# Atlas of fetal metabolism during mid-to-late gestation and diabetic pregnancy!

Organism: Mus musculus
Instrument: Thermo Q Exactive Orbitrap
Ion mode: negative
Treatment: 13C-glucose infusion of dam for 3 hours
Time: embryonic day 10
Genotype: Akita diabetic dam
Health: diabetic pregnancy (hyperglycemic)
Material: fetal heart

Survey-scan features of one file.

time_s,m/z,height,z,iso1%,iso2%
443,181.061,1.1e5,-,-,-
443,182.065,9.6e4,-,-,-
443,277.024,9.6e4,-,-,-
443,242.050,7.8e4,-,-,-
443,115.030,7.5e4,-,-,-
443,120.036,7.0e4,-,-,-
443,112.050,6.7e4,-,-,-
443,222.026,6.6e4,-,-,-
443,379.144,6.1e4,-,-,-
443,485.280,5.0e4,-,-,-
443,138.980,4.7e4,-,-,-
443,248.071,4.6e4,-,-,-
443,103.030,3.9e4,-,-,-
443,72.016,3.9e4,-,-,-
443,334.070,3.7e4,-,-,-
443,105.054,3.2e4,-,-,-
446,185.075,4.2e5,-,-,-
446,101.023,4.0e5,-,-,-
446,190.013,4.0e5,-,-,-
446,113.023,3.7e5,-,-,-
446,191.055,3.6e5,-,-,-
446,146.023,2.6e5,-,-,-
446,373.124,1.8e5,-,-,-
446,90.026,1.8e5,-,-,-
446,209.008,1.7e5,-,-,-
446,105.036,1.7e5,-,-,-
446,180.058,1.7e5,-,-,-
446,74.022,1.6e5,-,-,-
446,95.975,1.4e5,-,-,-
446,123.047,1.4e5,-,-,-
446,505.104,1.4e5,-,-,-
446,124.015,1.4e5,-,-,-
446,367.103,1.4e5,-,-,-
446,215.008,1.2e5,-,-,-
446,167.064,1.2e5,-,-,-
446,91.030,1.0e5,-,-,-
446,201.039,8.4e4,-,-,-
446,270.065,7.0e4,-,-,-
446,202.071,6.7e4,-,-,-
446,171.019,5.7e4,-,-,-
446,312.085,5.2e4,-,-,-
446,276.084,4.9e4,-,-,-
446,117.036,4.3e4,-,-,-
446,90.017,4.1e4,-,-,-
446,329.123,4.0e4,-,-,-
446,309.108,3.9e4,-,-,-
446,197.056,3.7e4,-,-,-
446,163.051,3.3e4,-,-,-
446,238.034,3.2e4,-,-,-
446,325.183,3.0e4,-,-,-
446,371.117,2.8e4,-,-,-
449,127.050,3.2e5,-,-,-
449,270.075,3.0e5,-,-,-
449,170.044,2.6e5,-,-,-
449,349.064,1.8e5,1,39,-
449,148.070,1.7e5,-,-,-
449,787.113,1.6e5,1,28,-
449,540.051,1.4e5,-,-,-
449,351.071,9.6e4,-,-,-
449,665.109,9.1e4,-,-,-
449,182.935,8.1e4,-,-,-
449,102.026,7.9e4,-,-,-
449,153.018,7.9e4,-,-,-
449,185.044,7.5e4,-,-,-
449,182.954,7.1e4,-,-,-
449,667.116,5.8e4,-,-,-
449,231.050,5.6e4,-,-,-
449,694.125,5.4e4,-,-,-
449,596.083,5.2e4,-,-,-
449,228.080,4.9e4,-,-,-
449,73.568,4.9e4,-,-,-
449,721.097,4.8e4,-,-,-
449,912.128,4.6e4,-,-,-
449,162.018,4.2e4,-,-,-
449,125.034,4.2e4,-,-,-
449,209.019,4.1e4,-,-,-
449,113.059,3.9e4,-,-,-
449,136.050,3.8e4,-,-,-
449,698.076,3.3e4,-,-,-
449,279.251,2.6e4,-,-,-
452,325.124,4.3e5,1,37,-
452,173.044,3.2e5,-,-,-
452,113.034,2.8e5,-,-,-
452,331.144,2.7e5,-,-,-
452,165.012,1.3e5,-,-,-
452,114.018,1.2e5,-,-,-
452,328.134,1.1e5,-,-,-
452,145.079,9.3e4,-,-,-
452,146.057,7.9e4,-,-,-
452,182.987,7.6e4,-,-,-
452,110.007,7.3e4,-,-,-
452,181.037,5.6e4,-,-,-
452,167.042,5.0e4,-,-,-
452,253.055,4.5e4,-,-,-
452,771.118,4.5e4,-,-,-
452,436.111,4.5e4,-,-,-
452,256.060,4.3e4,-,-,-
452,365.135,4.3e4,-,-,-
452,165.029,4.1e4,-,-,-
452,95.023,3.5e4,-,-,-
452,99.044,3.5e4,-,-,-
452,221.983,3.2e4,-,-,-
452,176.055,3.0e4,-,-,-
455,288.075,4.3e5,1,32,19
455,294.095,2.9e5,-,-,-
455,335.094,2.6e5,-,-,-
455,311.108,2.6e5,1,27,18
455,255.008,2.0e5,-,-,-
455,173.034,1.6e5,-,-,-
455,317.128,1.5e5,-,-,-
455,327.131,1.3e5,-,-,-
455,279.076,1.0e5,-,-,-
455,321.129,1.0e5,-,-,-
455,292.058,1.0e5,-,-,-
455,291.085,8.7e4,-,-,-
455,330.141,5.5e4,-,-,-
455,77.038,5.4e4,-,-,-
455,183.962,5.2e4,-,-,-
455,343.080,5.0e4,-,-,-
455,278.042,4.5e4,-,-,-
455,217.024,4.5e4,-,-,-
455,314.119,4.0e4,-,-,-
455,266.087,3.6e4,-,-,-
455,135.065,3.3e4,-,-,-
459,466.121,3.8e5,-,-,-
459,164.994,2.1e5,-,-,-
459,221.076,2.0e5,1,21,22
459,193.034,1.7e5,-,-,-
459,257.102,1.3e5,-,-,-
459,569.184,1.1e5,-,-,-
459,377.084,1.1e5,-,-,-
459,165.024,9.8e4,-,-,-
459,214.013,7.5e4,-,-,-
459,165.074,6.9e4,-,-,-
459,471.103,6.4e4,-,-,-
459,165.009,6.2e4,-,-,-
459,121.013,6.1e4,-,-,-
459,164.989,6.1e4,-,-,-
459,196.027,5.9e4,-,-,-
459,165.046,5.3e4,-,-,-
459,203.019,4.2e4,-,-,-
462,175.060,3.0e5,-,-,-
462,115.038,1.5e5,-,-,-
462,165.043,9.8e4,-,-,-
462,328.057,9.3e4,-,-,-
462,217.082,8.9e4,-,-,-
462,297.971,7.5e4,-,-,-
462,171.028,7.5e4,-,-,-
462,284.990,5.6e4,-,-,-
462,453.071,4.9e4,-,-,-
462,388.022,4.5e4,-,-,-
462,273.133,3.9e4,-,-,-
462,295.092,3.9e4,-,-,-
462,236.022,3.4e4,-,-,-
462,182.974,2.5e4,-,-,-
465,130.999,4.2e5,-,-,-
465,150.057,2.9e5,-,-,-
465,444.170,2.2e5,1,18,-
465,307.113,1.9e5,-,-,-
465,291.076,1.7e5,-,-,-
465,264.108,1.6e5,-,-,-
465,203.055,1.3e5,-,-,-
465,152.533,1.1e5,-,-,-
465,233.019,9.1e4,-,-,-
465,324.092,8.8e4,-,-,-
465,144.005,8.7e4,-,-,-
465,168.023,8.6e4,-,-,-
465,293.042,8.1e4,-,-,-
465,209.012,7.4e4,-,-,-
465,218.008,7.3e4,-,-,-
465,231.004,7.1e4,-,-,-
465,189.029,3.5e4,-,-,-
465,257.019,3.3e4,-,-,-
468,289.069,4.1e5,1,24,-
468,111.007,2.9e5,-,-,-
468,173.008,2.1e5,-,-,-
468,166.016,1.6e5,-,-,-
468,326.108,1.4e5,-,-,-
468,332.128,1.1e5,-,-,-
468,488.160,9.9e4,-,-,-
468,328.115,8.8e4,-,-,-
468,294.075,8.2e4,-,-,-
468,136.039,8.2e4,-,-,-
468,327.111,7.8e4,-,-,-
468,302.098,5.8e4,-,-,-
468,271.059,5.8e4,-,-,-
468,112.010,5.7e4,-,-,-
468,183.003,5.0e4,-,-,-
468,137.034,4.2e4,-,-,-
468,144.065,3.6e4,-,-,-
468,225.998,2.9e4,-,-,-
468,94.991,2.4e4,-,-,-
471,180.029,2.5e5,-,-,-
471,307.072,1.6e5,-,-,-
471,147.041,1.6e5,-,-,-
471,181.024,1.0e5,-,-,-
471,217.013,1.0e5,-,-,-
471,95.979,9.8e4,-,-,-
471,107.044,9.2e4,-,-,-
471,489.140,6.6e4,-,-,-
